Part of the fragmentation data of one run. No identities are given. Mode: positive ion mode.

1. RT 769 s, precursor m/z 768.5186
strong (>30%): 376.262 393.284
medium (5-30%): 377.266 394.289
weak (<5%): 395.296

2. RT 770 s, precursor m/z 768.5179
strong (>30%): 376.260 393.285
medium (5-30%): 201.073 377.259 394.289
weak (<5%): 219.109 333.220 378.274 393.446 395.273

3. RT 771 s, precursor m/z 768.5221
strong (>30%): 376.258 393.286
medium (5-30%): 377.262 394.281
weak (<5%): 201.080 292.896 378.269 395.253 395.314 431.327

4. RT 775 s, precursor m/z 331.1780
strong (>30%): 69.070 83.088 109.100 123.116 157.068 177.088 197.098 201.093 221.082 229.124 243.135 261.110 295.171 313.183
medium (5-30%): 81.070 95.087 111.079 121.099 137.063 158.066 165.103 175.074 187.078 189.090 203.115 205.079 205.109 215.109 225.088 227.098 229.086 230.113 235.100 243.097 247.092 269.157

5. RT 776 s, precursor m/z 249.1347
strong (>30%): 83.049 95.013
medium (5-30%): 96.016 119.086 129.070 147.081
weak (<5%): 79.056 81.069 91.054 93.071 97.065 105.070 121.100 125.060 148.084 151.074

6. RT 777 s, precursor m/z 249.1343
strong (>30%): 83.049 95.013
medium (5-30%): 96.017 119.086 121.102 147.080
weak (<5%): 79.054 81.071 91.053 93.070 129.071 148.083 151.075

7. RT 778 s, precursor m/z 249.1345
strong (>30%): 83.049 95.013
medium (5-30%): 119.085 121.102 147.081
weak (<5%): 79.054 81.070 91.054 93.070 96.016 105.069 129.069 148.085 151.077

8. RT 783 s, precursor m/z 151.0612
strong (>30%): 77.038 79.055 81.034 81.070 105.069
medium (5-30%): 67.056 71.010 80.057 82.075 83.049 91.055 93.072 95.016 95.047 95.083 103.053 107.047 108.087 109.064 123.081
weak (<5%): 122.070

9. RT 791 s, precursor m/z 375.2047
strong (>30%): 83.047 95.050 95.084 175.146 191.146 201.125 216.168 221.171 290.127 292.205 302.182 315.193
medium (5-30%): 133.104 202.115 209.125 293.180

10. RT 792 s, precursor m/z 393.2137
strong (>30%): 191.141 376.260
medium (5-30%): 95.052 119.087 133.099 141.053 159.127 175.152 201.130 219.132 233.151 238.151 245.152 251.164 255.156 269.190 297.171 315.185 377.257
weak (<5%): 69.030 93.083 113.063 173.128 209.139 241.200 305.083

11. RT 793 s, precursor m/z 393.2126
strong (>30%): 95.051 191.141 201.126 219.140 297.173 376.256
medium (5-30%): 67.057 82.072 83.052 119.086 121.103 133.102 134.103 141.053 145.098 147.074 147.105 161.132 162.155 173.132 175.147 192.142 193.161 199.212 202.139 203.142 209.151 215.105 220.138 233.156 237.145 247.129 251.166 255.167 315.193 377.265

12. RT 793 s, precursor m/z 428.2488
strong (>30%): 95.048 113.096 191.143 201.129 219.141 237.147 297.176 315.200 375.214
medium (5-30%): 81.070 95.087 119.084 133.100 163.117 173.130 175.146 177.130 192.142 202.128 203.144 209.146 220.143 221.151 231.146 233.159 245.151 247.135 251.164 255.156 259.192 269.197 287.193 298.174 333.203 357.207 376.226

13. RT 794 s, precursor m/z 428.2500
strong (>30%): 95.049 113.094 133.099 175.148 191.142 201.130 219.138 237.148 297.179 315.191 375.213
medium (5-30%): 67.053 83.049 95.085 119.089 123.116 161.130 193.162 202.136 203.143 209.154 220.142 231.136 232.144 238.151 247.067 247.156 251.168 255.161 269.191 287.197 298.179 316.193 333.203 333.241 357.206

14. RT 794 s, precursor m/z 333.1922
strong (>30%): 109.101 229.123 313.177
medium (5-30%): 69.071 81.072 95.082 110.104 131.085 133.103 145.098 159.117 161.136 163.076 169.105 177.133 187.081 197.134 203.146 205.151 213.096 215.138 219.091 219.139 227.107 230.139 241.129 243.136 253.187 257.121 258.125 269.156 270.150 297.172 314.178 314.217 315.191

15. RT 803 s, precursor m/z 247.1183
strong (>30%): 83.049
medium (5-30%): 95.012 151.076
weak (<5%): 81.071 84.049 91.053 93.071 96.017 105.067 109.068 119.093 121.025 122.070 133.065 145.097 147.087

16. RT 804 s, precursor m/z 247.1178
strong (>30%): 83.049
medium (5-30%): 95.013 151.078
weak (<5%): 79.053 81.034 81.071 109.065 123.079 133.061 164.071

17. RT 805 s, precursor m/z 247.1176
strong (>30%): 83.049 95.013
medium (5-30%): 84.052 151.074
weak (<5%): 79.057 105.069 121.101 123.080 133.064

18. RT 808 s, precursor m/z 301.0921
strong (>30%): 197.044
medium (5-30%): 91.052 105.073 109.103 131.049 147.079 182.024 198.049 200.043 214.161
weak (<5%): 69.073 81.068 103.053 132.062 145.098 148.069 157.108 164.006 187.137 191.064 197.179 230.118 239.192 255.200 265.163

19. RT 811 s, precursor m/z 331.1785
strong (>30%): 109.101 313.180
medium (5-30%): 69.070 83.086 95.084 177.087 187.074 197.098 199.080 201.087 203.108 205.087 211.107 213.090 217.100 225.091 227.110 228.072 229.089 230.093 231.098 239.103 241.159 243.098 244.102 245.039 245.121 246.042 249.159 256.069 257.111 261.112 297.191 314.189 315.188 329.165

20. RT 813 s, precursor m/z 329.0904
strong (>30%): 109.102 245.042 296.066 313.180
medium (5-30%): 69.072 81.069 83.084 95.085 159.078 173.059 177.057 187.074 189.050 205.086 209.097 211.110 215.071 217.088 223.096 227.105 229.086 239.105 243.102 246.049 255.079 257.119 261.111 265.152 268.075 273.075 274.065 277.162 295.180 297.073 314.076 315.078

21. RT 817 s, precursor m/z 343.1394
strong (>30%): 231.066 244.071 245.081 257.081 325.143
medium (5-30%): 69.067 83.014 95.085 97.120 109.102 213.109 215.076 216.073 217.084 227.067 228.075 230.096 241.088 242.093 243.063 246.083 255.064 255.120 256.074 258.080 265.119 267.088 269.085 271.059 279.138 280.136 284.108 289.138 307.132 307.162 308.135

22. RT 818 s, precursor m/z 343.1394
strong (>30%): 95.084 231.065 243.066 244.072 245.079 257.080
medium (5-30%): 69.068 81.071 83.014 213.089 217.079 227.071 228.072 229.081 231.108 241.082 241.113 246.084 254.089 255.097 255.150 256.082 264.111 265.118 269.092 271.062 277.111 279.142 283.098 292.098 307.134 308.136 325.147 326.146
weak (<5%): 232.068 289.122

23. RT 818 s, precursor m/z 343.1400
strong (>30%): 231.063 244.073 245.080 257.078
medium (5-30%): 69.068 83.013 85.066 95.085 213.092 217.088 227.072 228.082 229.086 241.087 243.066 246.087 255.065 255.102 256.077 258.078 265.125 269.078 279.135 283.134 292.110 307.132 325.143
weak (<5%): 81.069 199.073 232.069 245.173 264.110 271.061 280.156 308.153 326.153

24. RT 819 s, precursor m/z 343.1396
strong (>30%): 231.067 244.073 245.081 257.079
medium (5-30%): 81.070 83.013 95.087 217.085 227.068 241.087 243.068 246.083 255.066 255.100 256.074 258.086 261.125 265.118 269.078 279.138 283.094 292.112 307.137 325.144 326.148
weak (<5%): 69.071 213.087 228.079 229.082 232.068 254.092 266.121 270.092 271.059 280.157 308.139

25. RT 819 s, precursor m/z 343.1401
strong (>30%): 95.085 231.065 244.072 245.081 257.081
medium (5-30%): 69.070 81.070 83.012 85.064 213.093 217.087 227.071 229.090 232.067 241.084 243.066 246.084 255.066 255.101 256.071 258.086 261.125 265.114 269.082 279.138 283.098 292.111 307.133 308.142 325.146 326.147
weak (<5%): 228.077 242.090 264.120 280.144 289.121

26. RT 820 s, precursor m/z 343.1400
strong (>30%): 95.085 231.066 243.066 244.073 245.081 257.081
medium (5-30%): 69.069 81.071 83.013 85.065 213.091 217.087 227.071 229.089 232.068 241.086 246.085 255.066 255.102 258.088 265.120 269.078 279.137 292.110 307.134 325.143 326.148
weak (<5%): 228.078 242.089 247.088 251.138 256.077 264.118 283.096 283.130 297.153

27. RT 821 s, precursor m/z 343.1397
strong (>30%): 231.066 244.073 245.080 257.082
medium (5-30%): 69.070 81.070 83.012 95.085 217.088 227.072 241.088 243.065 246.084 255.065 256.070 265.121 269.082 279.138 292.112 307.133 325.141 326.147
weak (<5%): 85.065 213.091 228.078 229.091 232.071 242.094 255.102 258.085 261.130 264.109 280.142 283.096 289.122 308.133

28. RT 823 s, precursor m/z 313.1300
strong (>30%): 173.063 217.049 239.068 243.065
medium (5-30%): 69.072 83.013 95.084 105.068 133.103 159.043 163.041 165.073 174.060 175.079 203.073 213.053 214.056 215.066 218.052 219.058 227.070 229.050 229.094 231.059 241.126 245.080 253.082 253.123 254.098 257.084 267.140 271.102 277.121 280.107 295.134 296.132

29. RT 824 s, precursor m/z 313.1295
strong (>30%): 69.070 217.049 231.064 257.081
medium (5-30%): 83.012 83.085 95.087 109.102 159.043 173.058 174.059 189.053 197.057 201.058 203.069 211.071 213.054 214.089 215.067 218.053 219.068 227.071 229.049 229.084 230.055 231.116 232.073 239.070 240.072 243.064 244.069 245.076 253.117 258.083 267.137 295.131

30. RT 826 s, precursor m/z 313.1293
strong (>30%): 69.070 217.050 231.066 257.081
medium (5-30%): 83.012 95.086 159.045 173.061 203.070 211.074 213.054 215.070 218.054 219.068 227.070 229.052 229.083 232.066 239.071 243.065 244.071 245.081 253.124 258.086 267.135 295.132
weak (<5%): 67.055 83.086 199.074 214.057 225.088 230.057 240.073 249.127 271.103 280.106

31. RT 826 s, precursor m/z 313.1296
strong (>30%): 217.050 231.065
medium (5-30%): 69.070 83.014 83.086 95.086 159.045 173.059 185.057 203.072 211.075 213.054 215.069 218.055 219.064 227.070 229.080 232.066 239.069 243.066 245.079 249.125 253.120 257.082 258.079 267.138 295.132
weak (<5%): 174.062 175.076 189.054 197.061 201.055 228.071 230.059 240.074 280.109

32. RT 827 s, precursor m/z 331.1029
strong (>30%): 109.102 227.054
medium (5-30%): 67.055 69.071 81.070 83.087 95.082 110.106 161.078 175.080 183.069 185.108 187.075 203.060 205.088 206.093 212.032 214.096 215.108 217.085 225.141 228.057 231.105 239.104 243.096 249.158 261.119 271.166 277.151 285.182 295.166 296.169 303.188 313.178 313.223 314.176

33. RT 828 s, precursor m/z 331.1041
strong (>30%): 109.101 227.055
medium (5-30%): 67.054 83.084 110.105 159.078 161.057 185.091 187.076 201.087 205.081 212.027 213.086 216.082 225.123 228.063 229.117 237.123 239.104 240.110 261.110 265.155 295.174 313.177
weak (<5%): 79.054 139.109 175.081 177.088 194.022 197.116 200.114 217.089 249.105 251.134 285.179 298.161

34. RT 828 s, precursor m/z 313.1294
strong (>30%): 69.070 173.061 213.054 217.049 231.064 257.081
medium (5-30%): 83.013 83.084 95.086 159.044 175.077 203.071 211.076 215.070 218.050 219.067 227.070 229.048 229.082 232.068 239.070 240.071 243.063 244.071 245.079 253.120 258.082 267.133 271.094 295.132
weak (<5%): 96.089 174.063 185.061 187.076 214.052 254.109

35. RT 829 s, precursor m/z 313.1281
strong (>30%): 173.060 213.057 217.051 231.068 257.081
medium (5-30%): 69.071 83.013 83.084 95.084 159.044 185.061 189.057 197.056 203.068 211.078 215.070 218.052 219.068 227.068 229.052 229.091 232.068 239.072 243.066 244.069 245.078 249.126 253.123 258.082 267.136 295.134
weak (<5%): 201.056 214.056 225.134 240.070 254.122

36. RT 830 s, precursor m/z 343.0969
strong (>30%): 273.076
medium (5-30%): 71.049 81.068 83.012 103.056 121.104 131.052 169.013 173.133 217.107 227.068 231.055 244.069 245.079 246.090 273.226 274.085 297.146 325.142 330.179

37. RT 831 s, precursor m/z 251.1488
strong (>30%): 95.013
medium (5-30%): 81.069 83.049 85.065 151.074
weak (<5%): 79.053 81.031 96.014 97.028 99.091 109.041 133.054 133.116 147.079

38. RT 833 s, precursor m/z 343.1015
strong (>30%): 273.076
medium (5-30%): 71.049 131.048 169.014 274.078
weak (<5%): 91.065 161.901 244.075 260.061 325.157

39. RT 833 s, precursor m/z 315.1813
strong (>30%): 223.112 229.124 241.122 242.127 259.133 260.142
medium (5-30%): 69.069 93.072 95.083 137.062 143.086 173.060 177.093 181.101 195.116 199.104 201.095 209.100 209.150 211.112 213.128 214.128 215.101 217.049 224.114 225.122 226.103 227.104 231.134 243.131 254.131 255.136 261.149 273.143 285.186 297.184

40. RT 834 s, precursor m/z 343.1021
strong (>30%): 273.076
medium (5-30%): 71.048 131.048 169.013 274.080 274.131
weak (<5%): 72.053 119.084 230.883 231.066 275.070 279.138

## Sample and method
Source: Eremophila linearis
Mass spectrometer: micrOTOF-Q II
Preparation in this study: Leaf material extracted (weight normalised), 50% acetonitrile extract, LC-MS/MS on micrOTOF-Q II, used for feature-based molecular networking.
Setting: eremean
Material: leaf extract
Phylogenetic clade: h
Study: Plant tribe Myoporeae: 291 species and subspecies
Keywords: Eremophila, Scrophulariaceae, Myoporeae, diterpenoid, serrulatane, viscidane
